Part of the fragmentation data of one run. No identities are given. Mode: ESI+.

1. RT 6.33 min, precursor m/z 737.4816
(227.1233 3), (261.1537 2), (282.2591 2), (337.1685 2), (443.2202 2), (459.3400 2), (734.4019 3), (734.4871 3), (735.4332 33), (737.4815 100)

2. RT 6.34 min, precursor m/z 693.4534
(184.0722 3), (199.0611 3), (223.1406 2), (227.1245 3), (343.2299 3), (347.1652 3), (399.2457 4), (690.3987 4), (691.4025 6), (693.4523 100)

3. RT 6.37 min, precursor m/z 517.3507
(227.1234 5), (245.1365 8), (249.1835 2), (311.2546 3), (441.3011 6), (497.3407 2), (507.2815 2), (514.3546 2), (515.3444 4), (517.3508 100)

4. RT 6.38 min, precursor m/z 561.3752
(124.0812 2), (200.1243 2), (265.1594 2), (267.1458 3), (327.2639 2), (390.2664 2), (523.3332 2), (543.3317 2), (559.3572 3), (561.3759 100)

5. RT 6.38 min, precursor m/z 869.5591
(89.0597 2), (393.2866 2), (415.3258 1), (429.2974 2), (463.3083 2), (567.3534 2), (866.4991 1), (866.5696 2), (867.4963 3), (869.5600 100)

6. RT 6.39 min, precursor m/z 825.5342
(133.0866 2), (227.1297 1), (813.4767 1), (821.4667 1), (821.5049 2), (821.5854 3), (822.4792 3), (822.5831 3), (823.5010 3), (825.5332 100)

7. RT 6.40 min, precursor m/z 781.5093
(175.1115 2), (323.2562 1), (481.3252 2), (487.2944 1), (777.5887 1), (778.4698 2), (778.5516 2), (779.4430 3), (779.5024 2), (781.5074 100)

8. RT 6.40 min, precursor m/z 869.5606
(195.0992 2), (301.1624 2), (322.1886 2), (385.2851 2), (429.3045 3), (865.6110 3), (866.5084 2), (866.6025 2), (867.5034 4), (869.5609 100)

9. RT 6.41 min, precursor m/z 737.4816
(89.0608 1), (125.0945 3), (188.0653 1), (321.2426 1), (733.4141 2), (733.4993 2), (734.4205 4), (734.5381 1), (735.4329 4), (737.4814 100)

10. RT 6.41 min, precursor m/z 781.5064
(107.0476 1), (133.0955 1), (139.0761 1), (184.0702 2), (227.1322 2), (321.2451 2), (777.4387 3), (778.5483 2), (779.4631 3), (781.5079 100)

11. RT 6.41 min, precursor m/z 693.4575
(133.0826 1), (149.1330 1), (177.1151 1), (211.0950 1), (333.2534 1), (356.2237 2), (519.3253 1), (691.4070 2), (691.4410 4), (693.4544 100)

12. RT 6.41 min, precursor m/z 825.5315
(184.0724 2), (209.1061 2), (227.1263 2), (391.1890 2), (514.2584 2), (522.2866 2), (821.4931 2), (822.5868 2), (823.4984 2), (825.5316 100)

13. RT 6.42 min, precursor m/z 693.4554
(121.0666 1), (133.0875 2), (485.3173 1), (673.3969 1), (676.4309 1), (690.3862 1), (690.4230 1), (691.4049 4), (691.4341 5), (693.4547 100)

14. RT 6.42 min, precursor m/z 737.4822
(125.0948 2), (133.0872 2), (293.2187 2), (333.2106 2), (509.3290 1), (525.3401 2), (719.4478 2), (734.4251 3), (735.4281 9), (737.4802 100)

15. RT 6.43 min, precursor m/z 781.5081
(141.0900 2), (204.1371 2), (777.4458 4), (777.5017 2), (777.5585 3), (778.4265 4), (778.4789 4), (779.4456 7), (779.5272 4), (781.5056 100)

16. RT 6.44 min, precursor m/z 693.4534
(122.1075 1), (131.0833 1), (275.1893 1), (371.2415 1), (393.2901 1), (675.4554 1), (690.4224 2), (691.4072 3), (691.4487 3), (693.4559 100)

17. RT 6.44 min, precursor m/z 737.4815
(125.0921 2), (133.0861 3), (228.1278 3), (437.2679 3), (437.3138 6), (481.3478 2), (733.4397 3), (734.4175 4), (735.4362 16), (737.4809 100)

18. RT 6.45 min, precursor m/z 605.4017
(133.0837 1), (145.1019 1), (269.1873 1), (322.2513 1), (333.2415 1), (567.4133 1), (602.3759 1), (603.3082 1), (603.3861 2), (605.4037 100)

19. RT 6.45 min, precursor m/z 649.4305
(109.1024 1), (159.1203 2), (300.1869 1), (319.2279 1), (343.2197 1), (461.3600 1), (519.3624 1), (647.3672 2), (647.4107 7), (649.4293 100)

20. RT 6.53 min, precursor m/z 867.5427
(89.0553 5), (267.1932 5), (448.3508 5), (461.2933 5), (863.5159 14), (863.5847 6), (864.5291 5), (865.4918 14), (865.5287 11), (867.5439 100)

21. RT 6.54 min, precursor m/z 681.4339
(184.0763 2), (493.3420 2), (494.3310 1), (661.4437 2), (663.4351 2), (665.4335 1), (678.3926 3), (678.4703 2), (679.4155 13), (681.4333 100)

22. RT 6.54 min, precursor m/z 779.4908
(335.2229 3), (480.3158 4), (481.3217 4), (485.3248 7), (673.4410 3), (775.4829 6), (775.5506 4), (776.4714 5), (777.4653 8), (779.4919 100)

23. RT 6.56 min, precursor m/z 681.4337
(144.0777 2), (385.2336 2), (493.3292 3), (507.3478 2), (663.4383 2), (665.4424 2), (678.3876 4), (678.4370 3), (679.4337 12), (681.4356 100)

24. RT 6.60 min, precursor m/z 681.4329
(123.0824 3), (435.3297 2), (493.3276 4), (521.3815 2), (677.4302 2), (678.4083 2), (678.4617 2), (679.3458 2), (679.4115 8), (681.4329 100)

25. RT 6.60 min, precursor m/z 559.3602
(163.1097 3), (173.1330 2), (355.2808 1), (383.3310 26), (384.3259 3), (401.3448 2), (481.3284 1), (557.3333 1), (557.3641 2), (559.3594 100)

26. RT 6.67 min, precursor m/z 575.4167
(121.1026 7), (395.3699 11), (413.3743 18), (414.3814 12), (531.3483 5), (572.4257 10), (573.3624 16), (573.4043 9), (573.4414 11), (575.4130 100)

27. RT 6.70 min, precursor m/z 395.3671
(121.1022 9), (147.1167 10), (161.1297 10), (196.1252 16), (213.1598 16), (287.2741 10), (351.2669 10), (377.3231 12), (393.3348 9), (395.3694 100)

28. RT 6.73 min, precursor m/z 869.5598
(225.1585 2), (227.0490 3), (335.2296 2), (353.2359 2), (457.3694 2), (542.3252 2), (865.5945 5), (866.5237 2), (867.5391 8), (869.5605 100)

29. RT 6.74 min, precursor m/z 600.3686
(87.0441 11), (133.0828 10), (135.1156 11), (276.1492 14), (580.8806 11), (597.3411 18), (597.4105 10), (597.8420 10), (598.3781 21), (600.3688 100)

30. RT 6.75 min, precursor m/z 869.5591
(397.2807 3), (427.2875 5), (449.2666 4), (469.3328 4), (533.3541 4), (865.5574 4), (866.4852 4), (867.5311 12), (867.5778 8), (869.5645 100)

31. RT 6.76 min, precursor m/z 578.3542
(89.0610 10), (155.0998 7), (166.0910 7), (177.1137 9), (232.1319 12), (575.3528 24), (575.3926 17), (575.8442 7), (576.3590 10), (578.3510 100)

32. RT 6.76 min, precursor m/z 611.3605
(161.0947 8), (281.2432 8), (347.1966 7), (593.4243 6), (607.8679 8), (608.4064 8), (608.8835 15), (609.3589 8), (609.4297 10), (611.3584 100)

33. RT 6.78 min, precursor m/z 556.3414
(89.0591 15), (133.0874 12), (166.0854 8), (177.1118 7), (210.1167 7), (367.2624 7), (553.3357 10), (554.3224 6), (554.3607 8), (556.3425 100)

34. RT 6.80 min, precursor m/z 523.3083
(89.0600 4), (199.1220 5), (479.3102 4), (512.8119 6), (520.3125 3), (520.3622 3), (520.8024 10), (521.3076 6), (521.3742 4), (523.3060 100)

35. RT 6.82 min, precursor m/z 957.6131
(89.0598 1), (133.0869 2), (135.0775 1), (287.1447 1), (479.3157 1), (481.3360 1), (485.3227 1), (953.6539 2), (954.6439 1), (957.6119 100)

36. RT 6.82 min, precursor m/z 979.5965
(87.0402 1), (133.0833 1), (397.3452 1), (497.3450 1), (531.3751 1), (961.6447 1), (975.6450 3), (976.6498 2), (977.6146 1), (979.5954 100)

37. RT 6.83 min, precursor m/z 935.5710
(133.0858 1), (465.2875 1), (479.3102 1), (917.6234 2), (918.6262 1), (931.6173 4), (932.6125 2), (933.5418 1), (933.6173 1), (935.5703 100)

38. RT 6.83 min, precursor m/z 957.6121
(133.0862 2), (225.1257 2), (305.1636 1), (485.3532 1), (487.3055 1), (497.3216 1), (517.3444 1), (953.6476 3), (955.5820 2), (957.6105 100)

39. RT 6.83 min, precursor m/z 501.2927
(133.0984 9), (143.0762 5), (166.0798 5), (188.1014 5), (423.3182 4), (481.3418 7), (498.2988 4), (498.3641 7), (499.3379 5), (501.2934 100)

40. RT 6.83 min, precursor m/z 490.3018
(133.0962 13), (145.1001 16), (254.1469 11), (381.3116 8), (469.3291 61), (470.3308 35), (487.2934 32), (487.3347 28), (488.3493 15), (490.2978 100)

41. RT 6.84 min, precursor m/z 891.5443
(133.0639 1), (133.0857 1), (177.1115 1), (873.5892 2), (874.5934 1), (875.6036 1), (887.5856 3), (888.5920 2), (889.5923 1), (891.5436 100)

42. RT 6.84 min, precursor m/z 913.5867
(89.0589 2), (133.1021 1), (135.0747 1), (177.1079 1), (909.5510 1), (909.6285 2), (911.5179 1), (911.5918 1), (911.6325 1), (913.5854 100)

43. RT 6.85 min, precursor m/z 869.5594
(89.0581 1), (133.0625 1), (133.0874 1), (175.0956 1), (177.1123 1), (221.1355 1), (367.2618 1), (399.2910 1), (865.6019 2), (869.5604 100)

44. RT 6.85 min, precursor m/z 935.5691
(133.0893 1), (219.1242 1), (465.3222 1), (473.3257 1), (474.3269 1), (931.5757 1), (931.6365 1), (932.6030 2), (933.4866 1), (935.5703 100)

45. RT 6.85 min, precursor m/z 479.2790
(133.0646 8), (371.2888 8), (415.3179 5), (437.3083 7), (441.3378 5), (461.3238 5), (476.2709 8), (477.2960 13), (477.3595 5), (479.2790 100)

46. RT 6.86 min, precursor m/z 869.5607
(87.0451 1), (89.0598 1), (133.0839 1), (135.0782 1), (177.1110 1), (309.1887 1), (865.6000 2), (866.6066 2), (867.5115 1), (869.5594 100)

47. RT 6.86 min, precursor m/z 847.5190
(89.0602 1), (133.0838 1), (829.5695 1), (830.5756 1), (843.5489 2), (844.5724 1), (845.5742 1), (847.5176 100)

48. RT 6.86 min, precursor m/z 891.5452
(89.0591 1), (399.2476 1), (474.3215 1), (873.5977 1), (875.5925 1), (887.5817 2), (888.5861 1), (889.5103 1), (889.5665 1), (891.5450 100)

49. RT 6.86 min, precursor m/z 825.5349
(89.0599 2), (119.0854 1), (133.0612 1), (133.0862 2), (231.1719 1), (323.2369 1), (821.5501 1), (823.5503 1), (823.5914 1), (825.5334 100)

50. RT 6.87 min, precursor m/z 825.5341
(89.0593 1), (133.0838 2), (177.1107 1), (821.4775 1), (821.5833 2), (822.5862 1), (823.4742 1), (823.5210 1), (823.5681 1), (825.5339 100)

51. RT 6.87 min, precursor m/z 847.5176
(87.0421 1), (829.5671 1), (843.5533 1), (844.5474 1), (845.4933 1), (845.5419 1), (847.5176 100)

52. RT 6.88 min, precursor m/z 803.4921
(785.5408 2), (786.5392 1), (787.5527 1), (799.5493 1), (800.5353 1), (803.4918 100)

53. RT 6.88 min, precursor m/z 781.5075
(87.0427 1), (89.0592 3), (133.0697 1), (133.0847 2), (135.0799 1), (177.1135 1), (323.2399 1), (777.5486 1), (778.5615 1), (781.5070 100)

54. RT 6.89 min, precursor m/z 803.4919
(89.0571 1), (133.0873 1), (135.0774 1), (184.0701 1), (215.0891 1), (785.5422 1), (799.5388 2), (800.5308 1), (801.5357 1), (803.4915 100)

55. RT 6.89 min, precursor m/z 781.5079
(89.0600 1), (133.0637 1), (133.0856 2), (135.0792 1), (177.1122 1), (331.1710 1), (777.5507 1), (778.5663 1), (779.5393 1), (781.5074 100)

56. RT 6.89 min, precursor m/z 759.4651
(89.0587 1), (133.0879 1), (147.0787 1), (389.3008 1), (497.3747 1), (741.5190 2), (742.5184 1), (755.5237 1), (756.5170 1), (759.4659 100)

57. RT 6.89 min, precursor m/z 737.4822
(89.0579 1), (133.0869 3), (135.0794 1), (161.0951 1), (177.1101 2), (349.2547 1), (367.2603 1), (735.3783 1), (735.4625 1), (737.4808 100)

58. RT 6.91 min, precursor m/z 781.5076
(89.0587 1), (133.0863 3), (177.1125 1), (184.0764 1), (466.3054 1), (494.3416 1), (777.5353 2), (778.5545 1), (779.5301 2), (781.5059 100)

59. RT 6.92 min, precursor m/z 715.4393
(697.4883 1), (712.4859 1), (715.4384 100)

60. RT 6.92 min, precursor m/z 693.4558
(87.0459 1), (89.0602 2), (107.0477 1), (133.0635 1), (133.0872 2), (135.0785 1), (177.1100 1), (690.4947 1), (691.4296 1), (693.4547 100)

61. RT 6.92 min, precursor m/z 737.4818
(133.0846 2), (177.1190 1), (227.1296 1), (323.2366 1), (349.2458 1), (734.4558 1), (734.4849 1), (735.4661 4), (735.5219 1), (737.4805 100)

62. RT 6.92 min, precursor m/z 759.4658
(133.1031 2), (135.0806 2), (171.0651 1), (178.1131 1), (259.1278 1), (391.1904 1), (465.3003 1), (756.4705 2), (756.5184 2), (759.4658 100)

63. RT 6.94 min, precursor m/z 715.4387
(267.2093 1), (331.1743 1), (453.3473 1), (465.3307 1), (679.4320 1), (711.4946 1), (712.4941 1), (713.4279 1), (713.4647 1), (715.4381 100)

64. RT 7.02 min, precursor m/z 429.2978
(89.0609 2), (133.1003 3), (135.0798 1), (273.2186 1), (323.2336 3), (367.2607 3), (381.3148 5), (382.3187 2), (427.3211 26), (429.2976 100)

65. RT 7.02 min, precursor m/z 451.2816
(449.3032 66), (451.2813 100)

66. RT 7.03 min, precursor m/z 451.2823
(433.3299 2), (448.3433 1), (449.3014 71), (451.2815 100)

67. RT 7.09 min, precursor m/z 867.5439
(407.2834 2), (427.3214 5), (428.3597 2), (449.3011 8), (477.3296 4), (479.3384 3), (863.5453 3), (863.6193 2), (865.5480 5), (867.5426 100)

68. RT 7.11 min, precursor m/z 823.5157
(184.0724 3), (449.3046 6), (450.3128 2), (493.3335 2), (819.4662 3), (819.5135 5), (819.5592 2), (820.4853 3), (821.4981 3), (823.5160 100)

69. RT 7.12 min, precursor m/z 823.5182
(449.3028 7), (450.3045 5), (463.3254 3), (479.3484 4), (493.3234 3), (819.5530 4), (820.5121 5), (821.5056 5), (821.5590 5), (823.5179 100)

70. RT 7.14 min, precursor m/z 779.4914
(183.1152 2), (184.0720 2), (355.2165 2), (419.3359 3), (449.3019 2), (537.3716 2), (775.4954 4), (776.5081 5), (777.4669 4), (779.4915 100)

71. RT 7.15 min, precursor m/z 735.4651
(257.2372 1), (391.2084 1), (483.3498 1), (731.3024 1), (731.4700 1), (731.9125 2), (732.3998 1), (732.4529 3), (733.4487 20), (735.4653 100)

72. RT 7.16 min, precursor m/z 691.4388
(231.1756 1), (330.2207 1), (340.3189 1), (359.3164 1), (671.4562 1), (687.9033 1), (688.4025 2), (689.4388 4), (689.5701 1), (691.4399 100)

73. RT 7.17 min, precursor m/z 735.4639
(184.0717 5), (223.1367 4), (227.1297 3), (385.2350 3), (479.3525 4), (544.3321 3), (732.4691 10), (733.3677 3), (733.4473 23), (735.4663 100)

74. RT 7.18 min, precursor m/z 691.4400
(125.0617 2), (189.1255 2), (227.1239 2), (342.2970 2), (505.3643 2), (688.4223 3), (688.4625 4), (689.1403 3), (689.4376 5), (691.4403 100)

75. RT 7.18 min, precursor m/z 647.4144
(85.1003 2), (144.9700 1), (177.1121 3), (178.1153 1), (627.4529 1), (628.4294 2), (643.8126 2), (644.4043 2), (645.4203 4), (647.4141 100)

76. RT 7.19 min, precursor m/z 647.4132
(184.0734 2), (545.3953 1), (627.4312 1), (639.7634 1), (643.4741 1), (644.4263 1), (645.0753 2), (645.4241 4), (645.4843 2), (647.4131 100)

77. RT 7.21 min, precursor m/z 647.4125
(133.0849 5), (177.1109 5), (184.0733 3), (188.1063 3), (265.1645 3), (643.8882 4), (644.3995 5), (644.4554 3), (645.4305 5), (647.4139 100)

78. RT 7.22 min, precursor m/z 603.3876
(89.0588 3), (133.0868 3), (166.0898 2), (177.1086 2), (232.1271 1), (583.4157 1), (600.3644 1), (601.3682 4), (601.4117 4), (603.3859 100)

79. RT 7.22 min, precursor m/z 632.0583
(124.0820 11), (145.1105 12), (177.1056 14), (279.8151 13), (333.1749 14), (457.3213 9), (629.3989 24), (630.0638 9), (630.4119 31), (632.0626 100)

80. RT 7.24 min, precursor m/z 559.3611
(123.1155 1), (133.0877 1), (133.0957 1), (135.1146 1), (231.0570 1), (426.3443 2), (541.3690 1), (557.3367 1), (557.4002 1), (559.3604 100)

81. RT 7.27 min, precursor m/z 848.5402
(89.0562 3), (133.0859 3), (177.1128 3), (387.2844 3), (441.3327 3), (595.3265 2), (845.5369 6), (846.0646 12), (846.5624 10), (848.5391 100)

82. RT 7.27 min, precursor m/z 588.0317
(89.0599 9), (133.0835 6), (144.0749 15), (188.1035 7), (210.1179 11), (221.1172 8), (342.2785 6), (586.0331 9), (586.3868 10), (588.0320 100)

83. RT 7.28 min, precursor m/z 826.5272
(133.0867 4), (177.1137 2), (283.2628 2), (423.3056 2), (816.0423 3), (822.5134 2), (823.5249 5), (824.0500 19), (824.5493 23), (826.5263 100)

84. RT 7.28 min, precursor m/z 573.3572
(85.0994 6), (133.0829 7), (166.0895 6), (177.1128 8), (529.8074 4), (570.3513 17), (570.8560 16), (571.3493 18), (571.6935 4), (573.3563 100)

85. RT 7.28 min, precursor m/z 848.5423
(177.1147 7), (283.2609 6), (387.2888 5), (423.3102 5), (443.3112 6), (481.3604 5), (845.4983 7), (846.0611 10), (846.5593 20), (848.5367 100)

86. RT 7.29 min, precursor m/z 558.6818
(111.1168 6), (177.1140 6), (210.1179 5), (232.1249 4), (243.1219 3), (523.3915 5), (555.3684 3), (556.3370 4), (556.6644 3), (558.6806 100)

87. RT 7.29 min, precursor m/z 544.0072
(89.0597 6), (133.0860 4), (144.0757 5), (166.0907 5), (177.1125 5), (188.1033 4), (232.1271 5), (541.9998 7), (542.3380 4), (544.0049 100)

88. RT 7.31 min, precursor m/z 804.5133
(89.0589 2), (177.1164 3), (184.0762 2), (283.2587 3), (772.0021 2), (793.5190 2), (801.5647 2), (802.0332 16), (802.5342 22), (804.5135 100)

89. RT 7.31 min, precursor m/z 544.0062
(89.0585 10), (124.0823 7), (133.0795 12), (166.0926 6), (177.1080 14), (188.1034 15), (233.0626 5), (254.1458 9), (542.3254 8), (544.0024 100)

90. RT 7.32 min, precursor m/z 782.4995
(133.0849 3), (177.1101 2), (221.1342 2), (451.3181 1), (778.4938 1), (778.5558 1), (779.5219 4), (780.0237 13), (780.5209 10), (782.5014 100)

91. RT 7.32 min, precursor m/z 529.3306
(89.0600 3), (133.0868 5), (144.0748 5), (181.0897 4), (210.1132 3), (491.2822 3), (526.3430 5), (527.3275 11), (527.3964 8), (529.3282 100)

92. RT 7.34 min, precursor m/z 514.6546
(133.0903 6), (166.0900 8), (188.1011 12), (232.1279 6), (475.3130 6), (480.5817 7), (496.3689 6), (509.5221 6), (512.9845 14), (514.6572 100)

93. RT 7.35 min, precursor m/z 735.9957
(89.0584 24), (133.0833 17), (177.1104 14), (210.1161 11), (705.4650 16), (727.4863 15), (727.9844 19), (733.4588 19), (733.5209 15), (735.9920 100)

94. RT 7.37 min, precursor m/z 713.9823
(89.0590 19), (133.0838 30), (177.1105 28), (221.1364 11), (298.1654 12), (377.2130 19), (705.4697 24), (705.9718 14), (711.4974 22), (713.9847 100)

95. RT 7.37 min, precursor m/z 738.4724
(89.0614 2), (133.0871 4), (177.1105 4), (184.0726 2), (221.1401 2), (727.4824 2), (735.4642 14), (735.9943 21), (736.4944 20), (738.4750 100)

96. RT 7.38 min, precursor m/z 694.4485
(89.0587 2), (133.0860 2), (177.1122 2), (221.1392 1), (683.4579 2), (683.9549 2), (691.4352 2), (691.9679 15), (692.4720 13), (694.4489 100)

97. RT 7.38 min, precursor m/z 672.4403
(89.0603 4), (133.0853 5), (177.1103 3), (221.1372 2), (243.1450 2), (661.4495 3), (661.9523 3), (669.9580 11), (670.4603 12), (672.4351 100)

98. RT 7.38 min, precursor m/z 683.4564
(133.0844 41), (177.1111 68), (210.1149 38), (232.1333 33), (344.2505 41), (679.9261 67), (680.4294 100), (680.9256 74), (681.3932 31), (681.4399 41)

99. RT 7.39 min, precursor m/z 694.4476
(89.0580 2), (177.1129 2), (267.1572 1), (661.4350 1), (661.9575 1), (683.4622 2), (691.4454 4), (691.9700 10), (692.4695 9), (694.4477 100)

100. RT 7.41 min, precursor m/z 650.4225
(89.0588 2), (133.0849 4), (177.1103 4), (221.1384 2), (639.4260 3), (639.9317 2), (640.4335 1), (647.9451 12), (648.4472 9), (650.4218 100)
